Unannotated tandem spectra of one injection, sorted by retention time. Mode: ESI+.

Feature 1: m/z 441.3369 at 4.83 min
95.086 / 1000
121.101 / 798
135.117 / 741
109.102 / 694
133.101 / 692
107.086 / 655
187.149 / 593
119.086 / 589
147.117 / 566
161.133 / 566
159.117 / 560
149.133 / 533
173.133 / 520
81.071 / 505

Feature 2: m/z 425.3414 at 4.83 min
161.132 / 1000
95.086 / 992
121.101 / 874
147.117 / 847
133.101 / 774
135.117 / 759
109.102 / 703
107.086 / 697
175.148 / 687
81.070 / 650
119.086 / 640
145.101 / 576
159.117 / 547
123.117 / 533

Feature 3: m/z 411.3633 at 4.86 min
95.086 / 1000
81.071 / 711
109.102 / 650
107.086 / 555
121.102 / 548
135.117 / 486
163.149 / 453
161.133 / 426
149.133 / 407
147.117 / 392
203.180 / 386
123.117 / 376
175.148 / 336
191.180 / 324

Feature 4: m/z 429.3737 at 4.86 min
95.086 / 1000
109.102 / 712
81.071 / 660
135.117 / 633
121.102 / 625
123.117 / 573
107.086 / 520
189.164 / 381
149.133 / 376
147.117 / 324
161.133 / 321
119.086 / 306
215.180 / 301
133.102 / 285

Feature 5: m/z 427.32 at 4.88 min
95.086 / 1000
107.086 / 919
121.101 / 855
109.102 / 795
203.180 / 680
147.117 / 602
133.101 / 562
135.117 / 485
161.133 / 476
189.164 / 465
119.086 / 458
81.070 / 446
149.133 / 385
159.117 / 364

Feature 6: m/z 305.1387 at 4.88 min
233.081 / 1000
287.128 / 360
305.138 / 231
245.081 / 219
234.084 / 68
173.096 / 60
217.086 / 39
288.131 / 36

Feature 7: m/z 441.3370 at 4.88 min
121.101 / 1000
95.086 / 931
147.117 / 834
133.101 / 775
109.102 / 742
107.086 / 740
161.133 / 671
135.117 / 625
175.148 / 595
119.086 / 558
159.117 / 523
81.070 / 506
149.133 / 501
173.133 / 495

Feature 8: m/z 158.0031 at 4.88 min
125.003 / 1000
106.992 / 939
97.008 / 326
115.964 / 259
78.998 / 177
117.960 / 112
128.951 / 111
74.938 / 104
55.935 / 95
135.946 / 60
102.092 / 42
133.975 / 40
146.962 / 39
76.934 / 35

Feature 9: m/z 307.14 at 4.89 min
234.085 / 1000
288.132 / 439
233.081 / 330
246.084 / 227
235.087 / 188
289.134 / 95
174.100 / 67
307.144 / 65
245.081 / 54
247.087 / 43
218.090 / 43
173.096 / 37
260.137 / 33

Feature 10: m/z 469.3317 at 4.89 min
469.333 / 1000
121.102 / 580
95.086 / 524
119.086 / 454
161.133 / 435
147.117 / 430
159.117 / 414
109.102 / 409
133.102 / 394
187.148 / 375
107.086 / 368
81.071 / 346
135.117 / 339
173.133 / 325

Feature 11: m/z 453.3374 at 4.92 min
133.102 / 1000
95.086 / 818
119.086 / 783
121.102 / 771
109.102 / 765
64.022 / 663
159.117 / 657
135.117 / 621
161.133 / 598
147.117 / 594
187.149 / 586
107.086 / 577
173.133 / 551
145.102 / 543

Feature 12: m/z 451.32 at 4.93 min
133.102 / 1000
135.081 / 965
137.096 / 957
121.102 / 784
95.086 / 769
109.102 / 765
107.086 / 738
149.096 / 721
119.086 / 698
173.133 / 530
145.102 / 523
147.117 / 502
161.133 / 497
159.117 / 482

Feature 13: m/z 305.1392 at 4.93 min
233.081 / 1000
287.127 / 382
305.138 / 235
245.081 / 198
173.096 / 77
234.084 / 72
64.025 / 58
217.086 / 49
288.131 / 39
259.132 / 33
269.116 / 33

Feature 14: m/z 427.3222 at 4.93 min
161.132 / 1000
201.164 / 746
121.101 / 625
95.086 / 593
147.117 / 573
133.101 / 532
109.102 / 507
63.956 / 488
135.117 / 457
107.086 / 424
409.308 / 420
149.132 / 382
159.116 / 379
173.132 / 374

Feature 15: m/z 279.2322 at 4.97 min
81.071 / 1000
95.086 / 887
67.055 / 724
109.102 / 529
69.071 / 308
93.070 / 301
121.102 / 300
107.086 / 247
123.117 / 232
135.117 / 212
79.055 / 193
83.086 / 150
149.024 / 138
149.133 / 132

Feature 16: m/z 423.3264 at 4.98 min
95.086 / 1000
121.102 / 834
109.102 / 833
159.117 / 812
107.086 / 808
187.148 / 797
133.101 / 757
119.086 / 721
145.101 / 715
147.117 / 675
161.133 / 625
135.117 / 619
201.164 / 577
199.149 / 550

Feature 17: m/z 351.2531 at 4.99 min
259.205 / 1000
147.117 / 972
133.101 / 926
93.070 / 881
119.086 / 836
107.086 / 689
135.117 / 688
121.101 / 682
161.132 / 665
81.070 / 594
95.086 / 560
105.070 / 559
63.989 / 495
67.055 / 463

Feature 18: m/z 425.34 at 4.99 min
95.086 / 1000
107.086 / 920
109.101 / 909
121.101 / 755
189.164 / 699
133.101 / 697
135.117 / 645
147.117 / 610
81.070 / 594
187.148 / 593
119.086 / 567
63.967 / 550
149.132 / 523
161.132 / 509

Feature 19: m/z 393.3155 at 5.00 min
147.117 / 1000
95.086 / 948
159.117 / 839
133.101 / 792
121.101 / 750
145.101 / 725
201.164 / 711
135.117 / 669
109.101 / 625
173.133 / 613
119.086 / 612
81.070 / 610
107.086 / 604
187.148 / 597

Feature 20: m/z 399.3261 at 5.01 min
95.086 / 1000
81.070 / 685
137.133 / 580
109.102 / 575
121.101 / 523
135.117 / 521
147.117 / 450
149.133 / 445
107.086 / 438
123.117 / 438
133.101 / 412
119.086 / 411
161.133 / 381
93.070 / 339

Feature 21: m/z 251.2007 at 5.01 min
81.070 / 1000
67.055 / 975
95.086 / 615
121.101 / 326
135.117 / 305
93.070 / 301
109.102 / 264
107.086 / 233
123.117 / 195
79.055 / 167
163.112 / 134
149.132 / 114
149.096 / 109
131.086 / 106

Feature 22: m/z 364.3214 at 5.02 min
91.055 / 1000
256.263 / 532
272.258 / 344
364.321 / 280
242.248 / 127
88.076 / 75
118.086 / 53
102.092 / 47
257.267 / 40

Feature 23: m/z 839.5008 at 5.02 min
839.500 / 1000
518.295 / 417
811.505 / 238
632.375 / 209
601.332 / 131
645.397 / 116
573.338 / 88
712.437 / 78
627.383 / 74
812.502 / 63
519.301 / 57
633.377 / 38
472.292 / 34
309.191 / 33

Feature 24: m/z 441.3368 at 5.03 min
95.086 / 1000
121.101 / 904
107.086 / 726
109.102 / 636
123.117 / 604
135.117 / 595
147.117 / 594
133.101 / 591
119.086 / 583
63.956 / 573
161.132 / 567
81.071 / 535
187.148 / 507
175.148 / 492

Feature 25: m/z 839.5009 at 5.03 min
839.501 / 1000
518.296 / 688
811.505 / 281
812.510 / 264
519.298 / 258
632.373 / 254
601.331 / 158
645.392 / 144
633.379 / 136
573.335 / 128
712.435 / 110
646.404 / 88
713.443 / 83
602.332 / 82

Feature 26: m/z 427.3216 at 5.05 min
133.101 / 1000
161.133 / 820
121.102 / 618
107.086 / 523
95.086 / 520
147.117 / 520
187.148 / 416
109.102 / 405
135.117 / 385
159.117 / 373
175.148 / 358
119.086 / 354
201.164 / 327
145.101 / 323

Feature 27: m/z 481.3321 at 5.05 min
159.117 / 1000
119.086 / 997
133.101 / 971
145.101 / 928
135.081 / 884
137.096 / 824
147.117 / 777
171.117 / 740
107.086 / 722
121.102 / 667
149.096 / 638
173.133 / 627
95.086 / 609
185.133 / 607

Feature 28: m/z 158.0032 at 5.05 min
125.003 / 1000
106.992 / 906
115.964 / 336
97.008 / 306
78.998 / 173
117.960 / 146
74.938 / 130
128.951 / 97
55.935 / 83
133.975 / 56
76.934 / 52
135.945 / 49
102.092 / 45
92.949 / 41

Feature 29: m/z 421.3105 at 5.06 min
95.086 / 1000
159.117 / 893
121.101 / 860
133.101 / 852
119.086 / 781
107.086 / 761
145.101 / 723
109.102 / 670
147.117 / 654
135.081 / 621
173.133 / 615
187.148 / 605
161.133 / 589
135.117 / 551

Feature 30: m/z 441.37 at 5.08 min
95.086 / 1000
81.070 / 730
137.133 / 615
109.102 / 591
121.101 / 518
135.117 / 484
107.086 / 408
133.101 / 395
123.117 / 375
119.086 / 349
147.117 / 348
149.133 / 316
161.133 / 311
175.148 / 298

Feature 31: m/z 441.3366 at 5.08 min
95.086 / 1000
137.133 / 731
81.070 / 726
109.102 / 457
123.117 / 392
121.101 / 368
135.117 / 353
107.086 / 340
133.101 / 304
149.133 / 286
147.117 / 251
161.133 / 219
119.086 / 217
145.101 / 214

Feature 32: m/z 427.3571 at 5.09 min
95.086 / 1000
137.133 / 777
81.070 / 687
109.102 / 466
123.117 / 386
135.117 / 318
121.101 / 289
107.086 / 254
133.101 / 234
145.101 / 225
149.133 / 217
173.133 / 216
119.086 / 202
147.117 / 201

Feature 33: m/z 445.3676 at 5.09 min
95.086 / 1000
161.132 / 639
121.101 / 634
135.117 / 612
109.102 / 585
191.179 / 572
107.086 / 559
201.164 / 526
81.070 / 518
119.086 / 517
175.148 / 500
189.164 / 471
147.117 / 457
133.101 / 450

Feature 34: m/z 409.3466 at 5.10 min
95.086 / 1000
81.070 / 640
109.101 / 587
121.101 / 532
107.086 / 521
201.164 / 472
135.117 / 443
159.117 / 435
119.086 / 426
161.132 / 411
147.117 / 400
191.179 / 394
145.101 / 393
123.117 / 379

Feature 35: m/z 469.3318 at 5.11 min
95.086 / 1000
107.086 / 833
121.102 / 830
109.102 / 780
119.086 / 713
133.102 / 673
81.071 / 670
135.117 / 661
145.101 / 627
147.117 / 603
187.148 / 601
159.117 / 586
161.133 / 570
173.133 / 521

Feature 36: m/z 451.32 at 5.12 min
95.086 / 1000
121.102 / 989
107.086 / 922
109.102 / 920
133.101 / 873
119.086 / 854
159.117 / 830
147.117 / 732
81.070 / 655
173.132 / 625
145.101 / 623
187.148 / 577
199.148 / 558
175.112 / 539

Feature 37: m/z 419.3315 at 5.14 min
95.086 / 1000
419.332 / 849
121.101 / 830
109.102 / 673
81.070 / 643
173.133 / 596
107.086 / 555
133.101 / 553
119.086 / 528
187.148 / 521
159.117 / 518
171.117 / 513
123.117 / 502
147.117 / 501

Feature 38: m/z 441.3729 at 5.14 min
95.086 / 1000
81.070 / 718
109.102 / 612
121.101 / 559
135.117 / 496
107.086 / 481
137.133 / 389
161.133 / 386
147.117 / 386
133.101 / 374
149.133 / 335
173.133 / 332
123.117 / 330
119.086 / 325

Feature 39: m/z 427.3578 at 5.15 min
95.086 / 1000
81.070 / 769
137.132 / 647
109.102 / 565
121.101 / 447
123.117 / 443
135.117 / 432
133.101 / 416
107.086 / 399
159.117 / 349
149.132 / 349
147.117 / 345
161.132 / 342
119.086 / 342

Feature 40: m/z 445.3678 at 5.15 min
95.086 / 1000
147.117 / 707
107.086 / 683
109.101 / 633
135.117 / 626
81.071 / 623
119.086 / 607
121.101 / 600
201.163 / 581
175.148 / 515
189.164 / 508
161.133 / 499
133.101 / 494
159.117 / 491

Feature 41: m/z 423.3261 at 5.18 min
95.086 / 1000
109.102 / 941
133.101 / 796
107.086 / 777
121.102 / 750
145.101 / 663
159.117 / 649
119.086 / 648
135.117 / 624
161.132 / 620
147.117 / 609
81.070 / 584
173.133 / 564
187.148 / 564

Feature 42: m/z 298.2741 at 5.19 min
280.263 / 1000
95.086 / 172
69.071 / 170
109.101 / 138
81.070 / 135
97.102 / 114
123.117 / 106
281.267 / 96
83.086 / 94
57.071 / 64
107.086 / 60
55.055 / 60
112.112 / 57
168.138 / 48

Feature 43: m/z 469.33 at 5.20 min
95.086 / 1000
109.102 / 958
121.102 / 782
133.101 / 742
107.086 / 725
81.070 / 619
147.117 / 567
161.133 / 552
137.133 / 535
119.086 / 495
173.133 / 484
159.117 / 474
137.096 / 442
189.164 / 415

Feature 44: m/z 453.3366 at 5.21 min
121.101 / 1000
95.086 / 1000
133.101 / 954
107.086 / 930
147.117 / 888
109.102 / 849
119.086 / 839
159.117 / 747
161.132 / 683
64.087 / 633
135.117 / 619
173.133 / 563
81.071 / 560
145.101 / 546

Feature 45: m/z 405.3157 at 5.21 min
405.315 / 1000
133.101 / 691
107.086 / 582
121.101 / 531
95.086 / 472
159.117 / 471
187.148 / 468
147.117 / 465
109.101 / 462
135.117 / 458
119.086 / 456
145.101 / 454
173.133 / 452
185.133 / 422

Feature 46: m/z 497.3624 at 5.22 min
95.086 / 1000
133.101 / 888
147.117 / 886
121.101 / 784
109.101 / 779
161.133 / 763
135.117 / 741
107.086 / 705
119.086 / 702
173.133 / 673
159.117 / 663
81.071 / 568
187.148 / 517
145.102 / 515

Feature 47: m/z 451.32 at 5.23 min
121.101 / 1000
107.086 / 987
109.101 / 986
133.101 / 931
95.086 / 901
119.086 / 783
159.117 / 757
147.117 / 752
145.101 / 726
161.132 / 680
173.132 / 639
215.179 / 627
171.117 / 607
187.148 / 603

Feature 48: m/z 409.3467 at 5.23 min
95.086 / 1000
81.070 / 694
109.102 / 669
107.086 / 526
121.101 / 516
133.101 / 420
137.133 / 411
123.117 / 395
135.117 / 377
147.117 / 370
119.086 / 369
161.133 / 334
175.148 / 332
69.071 / 289

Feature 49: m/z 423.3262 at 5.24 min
95.086 / 1000
109.102 / 880
133.101 / 810
121.101 / 807
119.086 / 794
107.086 / 766
159.117 / 724
135.117 / 720
147.117 / 682
187.148 / 668
161.133 / 580
81.070 / 561
173.133 / 551
175.148 / 528

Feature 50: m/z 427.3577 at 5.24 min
95.086 / 1000
109.102 / 798
81.071 / 697
121.102 / 513
107.086 / 506
123.117 / 459
135.117 / 438
149.133 / 385
133.101 / 267
147.117 / 267
119.086 / 256
137.133 / 244
161.133 / 243
175.149 / 242

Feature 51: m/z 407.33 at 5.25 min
95.086 / 1000
121.101 / 890
107.086 / 832
135.117 / 772
81.070 / 769
187.148 / 691
133.101 / 691
109.101 / 688
147.117 / 630
119.086 / 603
407.331 / 564
161.132 / 545
145.101 / 536
173.133 / 523

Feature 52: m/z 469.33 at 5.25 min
121.101 / 1000
95.086 / 946
109.102 / 928
133.101 / 889
107.086 / 881
119.086 / 836
63.959 / 830
135.117 / 828
147.117 / 793
161.133 / 717
173.132 / 628
175.148 / 617
81.071 / 599
187.148 / 577

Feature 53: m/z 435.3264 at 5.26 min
121.101 / 1000
133.101 / 962
107.086 / 959
63.957 / 862
145.101 / 827
161.133 / 803
173.132 / 763
109.102 / 734
119.086 / 708
95.086 / 704
135.117 / 679
159.117 / 678
199.148 / 655
201.164 / 642

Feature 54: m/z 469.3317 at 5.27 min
121.101 / 1000
95.086 / 800
107.086 / 790
133.101 / 787
119.086 / 772
109.101 / 729
69.070 / 727
135.117 / 571
147.117 / 537
161.132 / 507
145.101 / 505
173.132 / 498
187.148 / 497
81.070 / 483

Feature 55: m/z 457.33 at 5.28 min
95.086 / 1000
107.086 / 922
109.101 / 920
121.101 / 744
133.101 / 726
135.117 / 530
159.117 / 527
81.070 / 525
147.117 / 513
119.086 / 509
123.117 / 488
161.133 / 481
149.132 / 463
145.101 / 436

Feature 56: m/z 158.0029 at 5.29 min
125.003 / 1000
106.992 / 930
115.964 / 410
97.008 / 302
117.960 / 193
78.998 / 180
74.938 / 154
128.951 / 84
55.935 / 77
133.975 / 65
76.934 / 55
102.092 / 50
92.949 / 49
135.945 / 47

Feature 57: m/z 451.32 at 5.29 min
133.101 / 1000
95.086 / 991
121.101 / 977
109.102 / 888
119.086 / 871
107.086 / 841
137.096 / 795
173.133 / 778
135.081 / 749
159.117 / 723
149.096 / 666
93.070 / 628
145.101 / 606
199.148 / 588

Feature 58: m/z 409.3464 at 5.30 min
95.086 / 1000
121.102 / 688
109.101 / 667
81.070 / 591
135.117 / 584
107.086 / 573
133.101 / 535
189.164 / 477
187.148 / 469
119.086 / 461
201.164 / 444
161.133 / 440
159.117 / 433
137.133 / 420

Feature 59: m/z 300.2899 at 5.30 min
300.290 / 1000
104.071 / 645
58.066 / 374
57.071 / 157
71.086 / 111
85.102 / 76
282.280 / 45
252.268 / 22
81.070 / 22
69.070 / 22
264.268 / 21
95.086 / 21
56.050 / 21

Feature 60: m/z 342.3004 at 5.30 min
60.045 / 1000
88.076 / 603
280.263 / 163
81.070 / 121
95.086 / 120
298.274 / 80
69.071 / 71
109.102 / 69
83.086 / 67
67.055 / 66
121.101 / 52
240.232 / 50
57.071 / 49
93.070 / 44

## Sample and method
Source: Euphorbiaceae
Instrument: Q-Exactive Plus
Preparation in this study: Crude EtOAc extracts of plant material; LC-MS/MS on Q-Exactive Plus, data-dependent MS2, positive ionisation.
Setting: New Caledonia
Material: plant crude extract
Method: Q-Exactive Plus, ddMS2, positive mode
Extract: ethyl acetate
Dataset: New Caledonian Euphorbiaceae part2
Accession: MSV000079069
